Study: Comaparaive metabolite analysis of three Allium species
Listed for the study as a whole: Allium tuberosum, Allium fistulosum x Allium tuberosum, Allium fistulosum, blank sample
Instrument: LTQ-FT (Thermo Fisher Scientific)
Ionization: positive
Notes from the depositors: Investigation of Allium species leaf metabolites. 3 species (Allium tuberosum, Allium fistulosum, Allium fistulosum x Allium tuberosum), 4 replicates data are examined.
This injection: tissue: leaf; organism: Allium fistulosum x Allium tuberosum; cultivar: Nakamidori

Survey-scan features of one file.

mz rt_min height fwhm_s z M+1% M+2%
266.232 9.44 3.5e4 10 - - -
249.206 9.47 3.7e4 23 - - -
274.006 9.47 2.2e4 44 - - -
182.985 9.47 1.7e4 7 - - -
540.612 9.53 2.4e4 55 - - -
224.012 9.58 2.4e4 42 - - -
628.194 9.61 1.6e4 76 - - -
250.991 9.61 1.5e4 33 - - -
811.918 9.64 3.5e4 145 - - -
198.185 9.69 1.4e4 17 - - -
540.611 9.72 1.6e4 8 - - -
266.232 9.92 2.8e4 32 - - -
540.612 9.92 2.7e4 17 - - -
609.258 9.92 2.6e4 116 - - -
182.985 9.92 1.8e4 12 - - -
235.182 9.92 1.4e4 27 - - -
250.990 10.06 2.9e4 12 - - -
469.353 10.06 2.8e4 78 - - -
540.946 10.06 1.9e4 54 - - -
266.232 10.12 2.9e4 41 - - -
182.985 10.15 1.8e4 23 - - -
250.991 10.20 1.8e4 14 - - -
235.177 10.23 1.9e4 14 - - -
610.293 10.23 1.7e4 11 - - -
205.066 10.25 7.6e4 4 - - -
274.006 10.30 2.8e4 40 - - -
406.138 10.33 1.6e4 51 - - -
329.006 10.38 3.1e4 5 - - -
333.985 10.38 2.1e4 10 - - -
182.081 10.38 1.9e4 17 - - -
379.001 10.41 1.6e4 30 - - -
249.206 10.44 3.6e4 46 - - -
287.980 10.44 2.4e4 22 - - -
223.108 10.44 1.6e4 25 - - -
647.075 10.46 2.8e4 13 - - -
374.108 10.46 2.3e4 11 - - -
230.990 10.46 1.5e4 11 - - -
631.008 10.49 9.1e4 8 - - -
329.007 10.49 8.6e4 15 - - -
629.999 10.49 5.0e4 6 - - -
